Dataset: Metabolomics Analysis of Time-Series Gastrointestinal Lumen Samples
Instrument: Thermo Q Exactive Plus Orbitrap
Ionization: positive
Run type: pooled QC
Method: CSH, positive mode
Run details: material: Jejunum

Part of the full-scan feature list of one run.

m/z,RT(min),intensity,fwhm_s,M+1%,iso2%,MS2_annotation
493.410,5.54,1.2e6,48,19,-,
579.537,5.55,4.5e7,4,41,9,C37H71O4+
734.572,5.55,1.1e7,3,44,10,
751.552,5.55,1.1e7,4,47,11,
773.533,5.55,6.4e6,5,44,13,
796.609,5.55,4.3e6,3,45,14,
479.394,5.55,1.5e6,27,19,-,
660.560,5.55,1.4e6,3,51,12,
852.673,5.55,1.2e6,4,53,15,
838.657,5.55,1.1e6,3,46,11,
768.578,5.56,4.1e7,4,45,12,PG 34:0; C40H79O10P [M+NH4]+
492.442,5.56,3.5e6,4,32,7,C31H58NO3+
632.527,5.56,2.2e6,4,41,12,DG 36:5; C39H66O5 [M+NH4]+
1502.095,5.56,1.8e6,2,99,40,
520.474,5.56,1.2e6,4,39,-,
1194.824,5.59,3.7e6,4,73,38,
1222.852,5.59,2.0e6,4,78,33,
141.001,5.59,5.1e6,3,-,-,
214.078,5.59,1.2e6,205,-,-,
760.588,5.60,9.8e7,5,47,13,C42H82NO8P [M+H]+
782.570,5.61,1.1e7,4,46,-,
850.558,5.63,2.7e6,4,48,11,
810.605,5.67,2.3e6,5,50,16,C46H84NO8P [M+H]+
538.522,5.71,1.9e6,4,-,-,Cer 34:1;O2; C34H67NO3 [M+H]+
560.504,5.73,2.7e6,4,-,-,
786.604,5.77,8.0e6,6,48,13,C44H85NO8P+
610.187,5.80,1.9e6,4,51,40,
722.596,5.80,1.1e6,5,40,13,
214.081,5.82,1.3e6,71,-,-,
141.001,5.83,5.2e6,17,-,-,
149.024,5.86,1.6e6,6,-,-,C8H5O3+
587.340,5.88,1.6e6,5,49,-,
413.268,5.90,5.6e6,24,-,-,
149.024,5.90,1.6e6,5,-,-,C8H5O3+
613.483,5.90,1.3e6,4,43,8,
537.397,5.94,1.9e6,4,33,3,
414.271,5.95,1.4e6,24,16,-,
812.620,5.95,1.1e6,5,52,18,C46H87NO8P+
678.570,5.99,2.4e6,5,50,-,C41H76NO6+
639.499,6.00,3.6e6,3,38,9,
701.412,6.01,1.2e6,3,50,15,
141.001,6.03,5.8e6,27,7,-,
694.498,6.05,1.9e6,6,50,-,
663.456,6.06,2.6e8,4,47,11,
750.561,6.06,1.4e8,4,53,15,
764.577,6.06,1.4e8,4,55,15,
680.483,6.06,1.3e8,4,46,11,
708.514,6.06,9.3e7,5,51,12,
552.537,6.06,1.5e7,4,34,8,Cer 35:1;O2; C35H69NO3 [M+H]+
736.545,6.06,1.4e7,5,50,15,
778.593,6.06,8.9e6,4,52,13,
534.526,6.06,5.6e6,4,34,-,Cer 35:1;O2; C35H69NO3 [M+H-H2O]+
707.494,6.06,5.1e6,6,-,-,
634.543,6.06,4.1e6,7,53,-,
327.079,6.06,2.7e6,3,17,-,
165.861,6.06,2.7e6,4,-,-,
165.865,6.06,1.8e6,4,10,-,
687.445,6.06,1.6e6,7,-,-,
187.637,6.06,1.4e6,5,-,-,
170.117,6.06,1.3e6,4,-,-,
166.112,6.06,1.2e6,4,-,-,
753.425,6.06,1.1e6,5,54,-,
1342.932,6.06,2.0e7,3,93,44,
1370.963,6.06,9.0e6,4,108,54,
1347.887,6.06,5.8e6,5,111,53,
721.510,6.06,2.5e6,5,-,-,
1413.011,6.06,2.0e6,3,97,46,
1325.905,6.06,2.0e6,3,58,33,
722.532,6.06,1.8e6,5,30,-,
607.394,6.06,1.6e6,3,33,-,
191.141,6.06,1.4e6,5,13,-,
1214.987,6.06,1.3e6,3,84,41,
706.498,6.06,1.3e6,4,-,-,
1427.026,6.06,1.2e6,4,103,45,
1236.968,6.07,2.0e6,6,85,38,
304.181,6.07,1.6e6,3,-,-,
159.012,6.08,1.2e6,108,-,-,
685.438,6.09,1.4e7,7,49,-,
574.519,6.09,3.1e6,7,44,-,
701.412,6.11,1.2e6,4,-,-,
634.543,6.21,5.6e6,5,45,11,C39H72NO5+
639.499,6.21,3.2e6,4,44,9,
662.575,6.21,1.4e6,5,44,7,
413.268,6.21,6.3e6,25,27,5,
788.620,6.27,2.0e6,6,53,12,C44H87NO8P+
563.467,6.27,1.4e6,4,36,6,
550.631,6.29,2.0e6,5,43,-,
589.483,6.35,3.0e6,5,39,9,
764.521,6.37,1.1e6,5,49,-,
720.557,6.39,1.0e7,5,43,11,PE 34:0; C39H78NO8P [M+H]+
149.024,6.39,1.8e6,16,-,-,C8H5O3+
742.539,6.39,1.8e6,5,42,13,
665.514,6.39,1.6e6,4,38,9,
158.028,6.41,1.8e7,319,-,-,
141.001,6.41,5.4e6,23,7,-,
214.102,6.41,1.1e6,26,-,-,
618.549,6.47,1.3e6,6,47,12,
590.517,6.48,2.0e6,6,45,-,C37H68NO4+
595.472,6.48,1.6e6,6,44,12,
615.498,6.48,6.8e6,7,39,9,
631.473,6.48,1.1e6,7,44,12,
610.543,6.49,2.9e6,8,41,-,
641.514,6.54,3.4e7,5,44,10,
664.590,6.54,1.4e7,5,46,12,
657.488,6.54,3.1e6,6,44,11,
720.653,6.54,2.9e6,4,50,13,C45H86NO5+
706.637,6.54,2.5e6,5,50,12,
1260.039,6.54,1.4e6,5,80,35,
636.559,6.55,3.6e7,5,44,10,DG 36:3; C39H70O5 [M+NH4]+
601.521,6.55,2.3e6,5,51,10,C39H69O4+
149.024,6.56,2.0e6,7,-,-,C8H5O3+
629.514,6.76,1.5e6,5,47,-,
413.268,6.80,6.2e6,26,27,-,
141.001,6.81,5.4e6,8,-,-,
553.461,6.89,6.6e6,6,40,8,
149.024,6.90,1.9e6,14,-,-,C8H5O3+
548.506,6.90,5.7e7,5,38,8,C35H66NO3+
475.417,6.90,4.1e6,5,35,7,
419.354,6.90,1.6e6,5,30,-,
531.479,6.90,1.2e6,5,37,6,
576.538,6.92,1.7e7,5,40,9,
632.601,6.92,2.7e6,5,48,12,
618.585,6.92,2.1e6,5,47,12,
569.436,6.93,4.1e6,7,41,10,
149.024,6.93,1.9e6,2,-,-,C8H5O3+
226.952,6.96,1.9e6,41,-,-,
591.498,6.96,3.3e6,4,38,8,
622.546,6.99,2.5e6,5,45,11,
633.488,7.01,1.2e6,4,38,13,
617.514,7.03,1.2e7,4,42,10,
696.653,7.03,1.1e6,5,47,17,
612.559,7.03,8.7e6,5,39,10,DG 34:1; C37H70O5 [M+NH4]+
577.521,7.05,1.3e6,5,-,-,C37H69O4+
711.518,7.08,2.1e6,5,44,12,
638.575,7.09,1.3e8,4,42,10,DG 36:2; C39H72O5 [M+NH4]+
643.530,7.09,3.9e7,6,41,10,
666.606,7.09,3.4e7,5,45,11,
603.537,7.09,1.3e7,4,44,10,C39H71O4+
339.291,7.09,9.3e6,4,22,3,C21H39O3+
722.669,7.09,8.2e6,5,54,14,
708.653,7.09,7.0e6,5,50,13,
1264.070,7.09,4.8e6,5,83,37,
621.548,7.09,2.7e6,3,-,-,
694.637,7.09,2.6e6,4,39,-,
665.586,7.09,1.3e6,6,-,-,
159.641,7.09,1.3e6,4,-,-,
660.508,7.09,1.3e6,8,-,-,
158.028,7.10,1.7e7,37,-,-,
141.001,7.11,5.9e6,37,7,-,
149.024,7.12,2.6e6,12,-,-,C8H5O3+
565.589,7.12,1.2e6,4,44,-,
659.504,7.13,2.8e6,8,-,-,
159.012,7.13,1.2e6,33,-,-,
436.344,7.14,7.2e6,341,29,-,
631.530,7.35,2.5e6,5,45,10,
149.024,7.35,1.9e6,17,-,-,C8H5O3+
158.028,7.51,1.7e7,16,-,-,
214.103,7.52,1.2e6,45,-,-,
850.678,7.55,1.2e6,6,56,16,
685.541,7.59,2.3e6,6,43,11,
680.585,7.59,2.3e6,5,55,-,
708.617,7.59,1.1e6,5,56,12,
619.530,7.63,2.1e6,5,43,11,
149.024,7.68,1.9e6,10,-,-,C8H5O3+
158.028,7.69,1.6e7,31,-,-,
645.546,7.69,6.4e6,5,42,10,
640.590,7.69,2.3e6,5,39,11,DG 36:1; C39H74O5 [M+NH4]+
671.562,7.72,1.5e6,5,55,8,
647.462,7.73,3.3e6,5,50,14,
149.024,7.78,1.6e6,2,-,-,C8H5O3+
619.509,7.83,2.6e6,6,51,13,
369.353,7.83,1.8e6,6,30,3,C27H45+
642.586,7.83,1.1e6,6,43,-,
159.012,7.96,1.3e6,17,-,-,
141.001,8.04,5.5e6,27,8,-,
214.102,8.04,1.2e6,19,-,-,
149.024,8.08,2.1e6,21,-,-,C8H5O3+
149.024,8.21,2.0e6,11,-,-,C8H5O3+
647.562,8.27,2.9e6,5,42,9,
141.001,8.29,5.3e6,5,-,-,
214.103,8.29,1.3e6,32,9,-,
158.028,8.51,1.6e7,23,-,-,
141.001,8.51,5.6e6,22,-,-,
863.678,8.54,1.1e6,4,55,17,
149.024,8.55,2.0e6,17,-,-,C8H5O3+
214.103,8.64,1.1e6,16,-,-,
149.024,8.77,1.8e6,4,-,-,C8H5O3+
429.242,8.84,1.5e6,169,25,-,
149.024,8.92,2.1e6,14,-,-,C8H5O3+
149.024,9.08,2.1e6,4,-,-,C8H5O3+
149.024,9.35,2.1e6,16,-,-,C8H5O3+
214.103,9.42,1.2e6,23,-,-,
771.609,9.50,2.2e6,5,56,20,
766.653,9.50,1.7e6,5,53,-,
885.677,9.54,2.0e6,5,66,20,
880.722,9.54,1.2e6,4,64,18,
771.727,9.58,1.8e6,5,58,15,
776.682,9.59,2.7e6,5,43,13,
158.028,9.77,1.7e7,84,-,-,
413.268,9.85,9.4e6,226,27,4,
